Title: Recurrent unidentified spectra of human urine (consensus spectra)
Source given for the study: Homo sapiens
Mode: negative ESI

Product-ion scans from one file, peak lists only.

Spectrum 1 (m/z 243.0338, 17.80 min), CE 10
243.033 / 100.0
174.956 / 4.9
163.077 / 2.3
79.957 / 1.3

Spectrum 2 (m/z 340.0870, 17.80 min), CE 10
340.086 / 100.0
322.089 / 2.8
295.050 / 0.8
190.928 / 0.5
113.024 / 0.5

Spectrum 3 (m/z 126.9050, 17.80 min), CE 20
126.905 / 100.0
114.951 / 1.8
55.030 / 1.7
82.989 / 1.3
98.036 / 0.8
99.008 / 0.7
85.029 / 0.5

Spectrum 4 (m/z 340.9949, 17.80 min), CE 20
273.007 / 100.0
193.050 / 52.4
274.010 / 9.7
164.917 / 7.8
212.002 / 5.5
194.053 / 5.0
96.959 / 4.0
295.954 / 3.5
229.017 / 3.3
113.023 / 2.8
294.029 / 2.5

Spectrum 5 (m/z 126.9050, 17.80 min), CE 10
126.905 / 100.0
114.951 / 1.0
55.030 / 0.9
82.989 / 0.8
98.036 / 0.7
83.050 / 0.7
98.956 / 0.5
85.029 / 0.5

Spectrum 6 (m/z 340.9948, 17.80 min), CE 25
193.050 / 100.0
273.007 / 44.4
164.917 / 9.3
194.053 / 8.2
212.002 / 7.2
96.959 / 5.6
274.010 / 4.4
229.017 / 3.6
251.870 / 2.8
243.066 / 2.3
149.060 / 2.3
294.029 / 2.0

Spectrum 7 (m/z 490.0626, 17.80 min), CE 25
268.005 / 100.0
188.048 / 10.4
422.074 / 7.4
113.024 / 5.6
252.981 / 2.4
79.957 / 2.4

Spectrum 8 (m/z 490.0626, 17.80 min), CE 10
422.074 / 100.0
490.061 / 26.6
268.005 / 12.3
335.992 / 8.1
175.025 / 2.2

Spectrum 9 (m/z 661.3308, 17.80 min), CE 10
661.329 / 100.0

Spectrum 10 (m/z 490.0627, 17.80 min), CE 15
422.074 / 100.0
268.005 / 73.0
335.992 / 6.5
113.024 / 4.2
175.025 / 3.9

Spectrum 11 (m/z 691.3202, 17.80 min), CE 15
345.156 / 100.0

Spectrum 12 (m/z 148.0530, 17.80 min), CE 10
148.053 / 100.0
147.045 / 1.0

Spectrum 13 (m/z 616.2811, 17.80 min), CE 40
616.280 / 100.0
96.960 / 44.8
345.155 / 9.4
113.024 / 4.9
395.190 / 4.2
85.029 / 2.1
71.013 / 2.1
59.014 / 1.7
75.008 / 1.0

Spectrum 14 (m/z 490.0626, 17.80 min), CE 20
268.005 / 100.0
422.074 / 30.1
113.024 / 5.2
175.025 / 2.8
188.048 / 2.8

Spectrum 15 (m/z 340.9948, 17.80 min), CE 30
193.050 / 100.0
273.007 / 12.2
194.053 / 9.6
164.917 / 7.5
212.002 / 6.2
96.959 / 5.1
149.060 / 4.1
178.026 / 3.1
79.956 / 2.7
251.870 / 2.4
243.066 / 2.1

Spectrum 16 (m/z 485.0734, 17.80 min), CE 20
406.090 / 100.0
427.114 / 93.4
113.023 / 32.3
485.073 / 32.1
384.108 / 28.0
449.096 / 23.2
175.024 / 17.5
407.094 / 17.0
428.118 / 16.8
310.050 / 16.0
208.076 / 9.6
96.959 / 7.2
193.034 / 5.2
116.928 / 5.2

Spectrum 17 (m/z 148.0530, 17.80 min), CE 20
148.053 / 100.0
121.029 / 6.4
119.050 / 1.0
122.037 / 0.7

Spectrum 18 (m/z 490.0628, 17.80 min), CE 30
268.005 / 100.0
188.048 / 40.1
79.957 / 8.9
252.981 / 8.5
113.024 / 8.0
342.117 / 3.4
85.029 / 2.4

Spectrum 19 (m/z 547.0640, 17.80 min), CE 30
96.959 / 100.0
113.023 / 9.1
208.076 / 3.1
248.947 / 2.7
186.947 / 2.7
175.024 / 2.6

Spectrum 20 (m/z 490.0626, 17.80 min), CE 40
188.048 / 100.0
268.005 / 25.4
79.957 / 19.9
173.024 / 12.9
252.981 / 12.2
113.024 / 4.6
85.029 / 3.4

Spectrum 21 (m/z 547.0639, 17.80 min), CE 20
96.959 / 100.0
427.114 / 6.5
113.023 / 4.1
248.948 / 3.8
175.024 / 3.3
547.065 / 3.0

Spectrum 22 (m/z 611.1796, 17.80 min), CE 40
243.033 / 100.0
163.076 / 27.5
79.957 / 13.0
148.053 / 4.9
383.103 / 3.9
265.106 / 2.7
345.156 / 2.7
113.024 / 2.3

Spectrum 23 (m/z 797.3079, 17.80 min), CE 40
385.169 / 100.0
96.960 / 26.1
383.103 / 8.5
113.024 / 7.6
345.156 / 2.9
85.029 / 2.7

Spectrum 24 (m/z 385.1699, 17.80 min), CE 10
113.024 / 100.0
175.025 / 59.5

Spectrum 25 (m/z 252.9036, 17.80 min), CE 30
172.946 / 100.0
217.850 / 8.8
126.904 / 5.2
173.949 / 4.7

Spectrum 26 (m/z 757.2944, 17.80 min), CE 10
411.130 / 100.0
175.025 / 13.5
345.156 / 7.8
113.024 / 2.5

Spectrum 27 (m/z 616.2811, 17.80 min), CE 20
616.280 / 100.0
413.143 / 6.0
345.156 / 2.5
112.985 / 2.0
113.024 / 1.3
243.033 / 1.2
481.132 / 1.0

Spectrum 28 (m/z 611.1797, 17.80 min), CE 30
243.033 / 100.0
345.156 / 5.5
429.108 / 3.1
163.076 / 2.8
265.106 / 2.7

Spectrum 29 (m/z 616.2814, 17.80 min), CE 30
616.280 / 100.0
345.156 / 9.9
113.024 / 3.5
96.960 / 2.8
413.143 / 2.4
243.033 / 2.3
112.985 / 2.0
367.137 / 1.1
346.161 / 1.1
226.989 / 1.0

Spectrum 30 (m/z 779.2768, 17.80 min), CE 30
257.080 / 100.0
433.112 / 17.7
113.024 / 14.6
345.156 / 9.3
133.014 / 9.0
175.025 / 6.8
231.100 / 6.2
271.095 / 4.3
235.095 / 3.6
411.203 / 2.9
85.029 / 2.2
299.090 / 2.2
243.033 / 2.1
373.078 / 2.0

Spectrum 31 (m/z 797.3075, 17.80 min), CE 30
385.169 / 100.0
113.024 / 5.7
345.156 / 4.1
383.103 / 2.4
429.109 / 2.2

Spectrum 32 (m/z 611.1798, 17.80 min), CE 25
243.033 / 100.0
345.156 / 5.6
265.106 / 3.1
429.108 / 2.5

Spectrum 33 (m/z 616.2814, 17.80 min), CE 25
616.280 / 100.0
413.143 / 8.0
345.156 / 5.4
112.985 / 2.4
113.024 / 2.2
175.025 / 1.6
495.143 / 0.7

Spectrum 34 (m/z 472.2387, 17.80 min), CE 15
472.238 / 100.0
385.206 / 3.1
175.025 / 2.3
113.024 / 1.9
405.112 / 1.0
404.118 / 1.0

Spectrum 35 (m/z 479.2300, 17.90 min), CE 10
479.229 / 100.0
433.100 / 0.6
175.024 / 0.6
411.127 / 0.5

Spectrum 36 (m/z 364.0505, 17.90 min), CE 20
284.093 / 100.0
364.050 / 35.2
187.040 / 3.4
113.024 / 2.0

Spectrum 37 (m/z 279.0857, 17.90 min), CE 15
279.085 / 100.0
261.075 / 26.2
237.125 / 2.2
174.956 / 1.8
148.957 / 1.6
250.920 / 1.3
235.096 / 1.0

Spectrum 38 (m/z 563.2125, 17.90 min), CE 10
563.211 / 100.0
495.224 / 7.5
401.053 / 3.2
457.043 / 2.4
517.065 / 2.4
387.180 / 2.0
415.033 / 1.6
495.082 / 1.1
175.024 / 0.9
473.075 / 0.9
413.053 / 0.8
443.064 / 0.6
319.192 / 0.5

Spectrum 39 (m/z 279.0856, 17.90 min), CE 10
279.085 / 100.0
261.075 / 4.2
174.956 / 1.3

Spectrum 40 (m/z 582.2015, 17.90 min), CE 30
273.006 / 100.0
193.049 / 49.4
274.010 / 6.9
207.065 / 6.1
96.959 / 5.1
194.053 / 3.3
229.016 / 3.2
113.023 / 2.9
287.022 / 2.9

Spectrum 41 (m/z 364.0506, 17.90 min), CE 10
364.050 / 100.0
284.093 / 7.3
345.866 / 1.3
296.883 / 0.7
113.024 / 0.5

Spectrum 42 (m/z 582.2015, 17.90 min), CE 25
273.006 / 100.0
193.049 / 15.2
274.010 / 7.3
287.022 / 4.2
207.065 / 3.1
294.988 / 2.3
96.959 / 2.2

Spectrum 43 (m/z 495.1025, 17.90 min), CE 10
449.096 / 100.0
427.115 / 29.5
495.103 / 25.3
406.091 / 24.8
450.100 / 18.7
428.118 / 4.8
96.960 / 4.1
407.094 / 3.9

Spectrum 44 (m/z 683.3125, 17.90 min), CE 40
141.017 / 100.0
185.043 / 60.2
189.077 / 13.2
229.069 / 13.1
101.024 / 12.1
233.103 / 11.5
277.129 / 10.9
321.156 / 10.0
683.311 / 7.7
273.096 / 7.3
365.182 / 5.9
409.208 / 5.6
317.122 / 4.9
72.993 / 4.9

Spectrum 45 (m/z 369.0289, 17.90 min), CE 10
369.028 / 100.0
194.046 / 2.5

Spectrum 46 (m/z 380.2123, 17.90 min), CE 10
380.211 / 100.0
345.156 / 2.9
113.024 / 2.8
312.857 / 2.3
175.025 / 1.9
243.947 / 0.5

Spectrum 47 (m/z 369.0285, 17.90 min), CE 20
369.028 / 100.0
289.071 / 19.4
194.045 / 10.2
230.996 / 7.3
290.075 / 2.3
113.023 / 2.1
150.055 / 1.2
245.081 / 1.2
231.999 / 0.5

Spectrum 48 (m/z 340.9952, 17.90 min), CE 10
273.007 / 100.0
274.011 / 9.8
295.955 / 9.1
340.995 / 2.2

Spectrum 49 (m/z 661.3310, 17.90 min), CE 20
661.329 / 100.0
603.325 / 2.4
319.083 / 2.2
97.029 / 0.7

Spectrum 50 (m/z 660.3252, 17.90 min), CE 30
573.328 / 100.0
616.334 / 34.7
556.302 / 28.3
574.331 / 24.6
599.307 / 17.5
617.336 / 8.9
557.305 / 7.2
212.001 / 5.5
113.022 / 5.3
462.249 / 3.7
75.007 / 3.7
193.049 / 2.5
464.264 / 2.4
397.295 / 2.1

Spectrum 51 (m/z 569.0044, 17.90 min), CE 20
273.007 / 100.0
193.049 / 7.6
274.010 / 7.3
489.047 / 7.0
294.988 / 2.4
569.003 / 2.2

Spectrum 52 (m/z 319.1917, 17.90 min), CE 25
319.191 / 100.0
275.202 / 0.9

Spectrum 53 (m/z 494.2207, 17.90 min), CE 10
494.220 / 100.0
448.131 / 0.9
175.025 / 0.8
319.079 / 0.5

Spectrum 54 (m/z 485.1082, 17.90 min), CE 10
485.107 / 100.0
175.025 / 0.6

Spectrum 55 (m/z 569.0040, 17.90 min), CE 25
273.006 / 100.0
193.049 / 29.9
274.010 / 6.4
294.988 / 4.0
229.016 / 2.5
96.959 / 2.4
489.046 / 2.3

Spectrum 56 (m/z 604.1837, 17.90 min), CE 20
294.988 / 100.0
287.022 / 85.2
273.006 / 54.5
295.991 / 7.2
288.025 / 6.5
207.065 / 5.8
461.088 / 4.5
274.010 / 4.2
438.083 / 2.6
250.998 / 2.4

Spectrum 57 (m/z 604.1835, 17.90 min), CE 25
294.988 / 100.0
287.022 / 72.4
273.006 / 56.1
207.065 / 21.7
250.998 / 9.0
295.991 / 7.7
193.049 / 7.3
288.025 / 7.0
235.974 / 4.2
274.009 / 3.6
312.999 / 2.2
238.998 / 2.1

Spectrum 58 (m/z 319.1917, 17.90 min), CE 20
319.191 / 100.0
113.024 / 0.6

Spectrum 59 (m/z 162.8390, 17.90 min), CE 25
162.839 / 100.0
118.993 / 3.5
119.050 / 3.0
148.053 / 1.8
82.030 / 1.5
135.045 / 1.3
91.019 / 0.6
147.032 / 0.6

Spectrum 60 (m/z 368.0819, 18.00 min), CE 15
368.081 / 100.0
288.124 / 1.9
232.915 / 1.1
164.927 / 1.0
174.956 / 0.6

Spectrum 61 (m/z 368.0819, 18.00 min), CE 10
368.081 / 100.0
232.915 / 0.9
300.902 / 0.7

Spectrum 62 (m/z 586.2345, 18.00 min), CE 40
96.960 / 100.0
586.233 / 9.4
365.143 / 2.4

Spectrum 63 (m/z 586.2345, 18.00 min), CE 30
586.233 / 100.0
96.960 / 80.8
365.143 / 3.2
113.024 / 3.1
174.956 / 2.1
304.914 / 1.9

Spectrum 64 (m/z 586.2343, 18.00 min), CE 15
586.233 / 100.0
304.914 / 1.3

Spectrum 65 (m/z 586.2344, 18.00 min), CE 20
586.233 / 100.0
96.960 / 3.0
304.914 / 1.9
313.856 / 0.6

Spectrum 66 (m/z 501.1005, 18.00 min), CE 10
433.112 / 100.0
501.100 / 49.7
455.094 / 5.2
325.067 / 3.9
339.083 / 3.1
411.130 / 2.2
175.024 / 2.2

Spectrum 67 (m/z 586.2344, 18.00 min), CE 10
586.233 / 100.0

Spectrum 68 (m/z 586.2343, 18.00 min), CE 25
586.233 / 100.0
96.960 / 18.2
304.914 / 1.8
113.024 / 1.7
266.919 / 1.1
264.921 / 0.8
365.143 / 0.7
167.046 / 0.7
175.025 / 0.7

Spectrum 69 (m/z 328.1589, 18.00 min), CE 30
207.139 / 100.0
76.022 / 32.6
208.142 / 12.5
241.087 / 8.8
163.148 / 6.0
283.086 / 5.3
59.013 / 4.7
145.061 / 4.2
189.128 / 3.7
249.077 / 2.8
127.050 / 2.4
224.176 / 2.3
242.187 / 2.0

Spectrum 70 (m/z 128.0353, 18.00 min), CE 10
128.035 / 100.0
84.045 / 0.8

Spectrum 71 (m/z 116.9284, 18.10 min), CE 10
116.928 / 100.0
73.029 / 0.9
99.926 / 0.6

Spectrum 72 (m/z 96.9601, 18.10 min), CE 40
79.957 / 100.0
96.960 / 87.4
78.959 / 27.1

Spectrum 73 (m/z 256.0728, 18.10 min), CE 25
198.114 / 100.0
74.025 / 68.9
210.950 / 17.4
182.955 / 7.8
219.846 / 6.2
228.960 / 5.8
256.073 / 5.2
166.960 / 4.3
231.100 / 2.8

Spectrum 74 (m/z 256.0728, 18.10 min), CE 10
256.073 / 100.0
198.114 / 27.1
210.950 / 12.2
228.960 / 4.9
219.846 / 2.5
126.979 / 0.7

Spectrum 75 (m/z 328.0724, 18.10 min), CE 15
328.072 / 100.0
282.066 / 95.0
198.936 / 3.2
198.114 / 2.9

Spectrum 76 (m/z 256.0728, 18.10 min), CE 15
198.114 / 100.0
256.073 / 70.3
210.950 / 22.8
228.960 / 8.0
219.846 / 5.1
74.025 / 4.8
231.100 / 2.5

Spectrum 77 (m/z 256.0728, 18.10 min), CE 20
198.113 / 100.0
74.025 / 18.5
256.073 / 15.2
210.950 / 14.8
228.960 / 5.5
219.846 / 4.5
182.955 / 2.2

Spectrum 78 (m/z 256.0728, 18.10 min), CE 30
74.025 / 100.0
198.114 / 44.8
182.955 / 9.9
210.950 / 7.7
166.960 / 6.0
219.846 / 5.4
138.965 / 3.4
228.960 / 3.1
156.103 / 2.4

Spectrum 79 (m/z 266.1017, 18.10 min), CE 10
198.114 / 100.0
266.101 / 57.5
219.845 / 2.2

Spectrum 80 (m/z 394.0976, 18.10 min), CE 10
394.097 / 100.0
327.077 / 1.5
190.928 / 0.7
314.140 / 0.7
113.024 / 0.6
258.916 / 0.6

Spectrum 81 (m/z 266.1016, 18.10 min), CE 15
198.114 / 100.0
74.025 / 3.2
266.101 / 2.4

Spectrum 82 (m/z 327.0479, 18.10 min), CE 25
162.022 / 100.0
207.138 / 27.7
84.045 / 18.1
146.938 / 10.1
247.061 / 8.6
57.975 / 8.1
145.061 / 5.1
269.150 / 5.0
102.948 / 4.0
163.025 / 3.8
76.022 / 3.8
327.053 / 3.6
241.087 / 3.4
283.031 / 2.9

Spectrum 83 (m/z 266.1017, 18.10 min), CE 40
74.025 / 100.0
198.114 / 2.9

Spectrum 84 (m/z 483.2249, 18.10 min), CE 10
483.223 / 100.0
414.889 / 2.3
415.032 / 1.6
415.158 / 1.3
175.024 / 1.3
346.902 / 0.9
113.024 / 0.9
198.113 / 0.5

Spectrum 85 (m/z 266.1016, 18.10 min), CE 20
198.114 / 100.0
74.025 / 23.9
222.120 / 3.1
219.846 / 2.0

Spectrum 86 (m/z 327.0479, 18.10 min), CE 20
162.022 / 100.0
207.138 / 13.3
84.045 / 7.4
146.938 / 6.1
57.975 / 5.7
269.151 / 5.1
163.026 / 3.6
190.928 / 3.6
247.061 / 3.3
113.023 / 2.4
282.852 / 2.2
251.128 / 2.0

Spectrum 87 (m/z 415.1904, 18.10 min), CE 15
415.189 / 100.0
347.172 / 9.6
257.080 / 9.3
278.915 / 6.5
113.024 / 5.4
347.045 / 5.3
175.025 / 3.5
319.050 / 1.7
346.902 / 1.6
264.995 / 1.2
193.035 / 1.0
264.921 / 1.0
258.082 / 0.8
239.092 / 0.6

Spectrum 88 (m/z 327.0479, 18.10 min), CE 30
162.022 / 100.0
84.045 / 43.5
207.138 / 37.3
146.938 / 17.6
145.061 / 16.7
247.060 / 16.0
57.975 / 15.7
102.948 / 11.6
241.087 / 10.3
152.894 / 8.7
76.021 / 8.3
162.838 / 6.1
239.107 / 5.3
182.081 / 4.9

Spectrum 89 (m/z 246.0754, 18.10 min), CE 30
96.960 / 100.0
246.075 / 32.2
178.051 / 2.1

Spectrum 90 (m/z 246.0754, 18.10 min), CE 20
246.075 / 100.0
96.960 / 14.4
178.051 / 3.1

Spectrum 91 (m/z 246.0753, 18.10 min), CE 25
246.075 / 100.0
96.960 / 64.5
178.051 / 3.9
